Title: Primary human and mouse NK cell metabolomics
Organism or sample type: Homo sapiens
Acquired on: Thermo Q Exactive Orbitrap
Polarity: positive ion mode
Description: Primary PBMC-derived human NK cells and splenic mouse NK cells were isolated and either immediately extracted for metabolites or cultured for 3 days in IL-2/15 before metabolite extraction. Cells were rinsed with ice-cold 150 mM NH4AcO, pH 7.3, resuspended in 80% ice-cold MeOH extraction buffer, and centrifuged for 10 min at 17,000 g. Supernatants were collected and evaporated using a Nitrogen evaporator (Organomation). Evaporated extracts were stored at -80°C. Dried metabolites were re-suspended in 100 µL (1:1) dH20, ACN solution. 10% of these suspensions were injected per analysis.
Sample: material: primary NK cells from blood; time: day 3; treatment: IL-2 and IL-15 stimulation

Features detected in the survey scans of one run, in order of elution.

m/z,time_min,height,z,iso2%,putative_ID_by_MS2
133.101,1.70,2.9e5,-,-,
254.247,1.70,2.9e5,-,-,
856.568,1.70,2.8e5,-,-,
242.175,1.70,2.8e5,-,-,
384.771,1.70,2.8e5,2,-,
121.101,1.70,2.8e5,-,-,
818.602,1.70,2.7e5,-,-,
89.842,1.70,2.7e5,-,-,
227.211,1.70,2.7e5,-,-,
165.127,1.70,2.6e5,-,-,
91.055,1.70,2.6e5,-,-,
245.174,1.70,2.6e5,-,-,
820.620,1.70,2.5e5,1,-,
142.123,1.70,2.5e5,-,-,
119.086,1.70,2.5e5,-,-,
754.536,1.70,2.3e5,-,-,
181.122,1.70,2.2e5,-,-,
268.263,1.70,2.1e5,-,-,
184.169,1.70,2.1e5,-,-,
81.070,1.70,2.1e5,-,-,
84.584,1.70,2.1e5,-,-,
224.164,1.70,2.0e5,-,-,
237.184,1.70,2.0e5,-,-,
137.132,1.70,1.9e5,-,-,
368.388,1.70,1.9e5,-,-,
111.081,1.70,1.8e5,-,-,
512.415,1.70,1.8e5,-,-,
153.127,1.70,1.8e5,-,-,
128.107,1.70,1.8e5,-,-,
804.548,1.70,1.6e5,-,-,
210.185,1.70,1.6e5,-,-,
229.180,1.70,1.4e5,-,-,
758.568,1.74,1.8e7,1,-,PC 34:2; C42H80NO8P [M+H]+
810.599,1.74,1.6e7,1,24,PC 38:4; C46H84NO8P [M+H]+
760.583,1.74,1.5e7,1,12,
784.582,1.74,1.2e7,1,-,
786.599,1.74,1.2e7,1,18,PC 36:2; C44H84NO8P [M+H]+
310.310,1.74,8.9e6,1,2,
530.287,1.74,8.2e6,1,-,C26H45NO8P+
732.552,1.74,6.8e6,1,-,
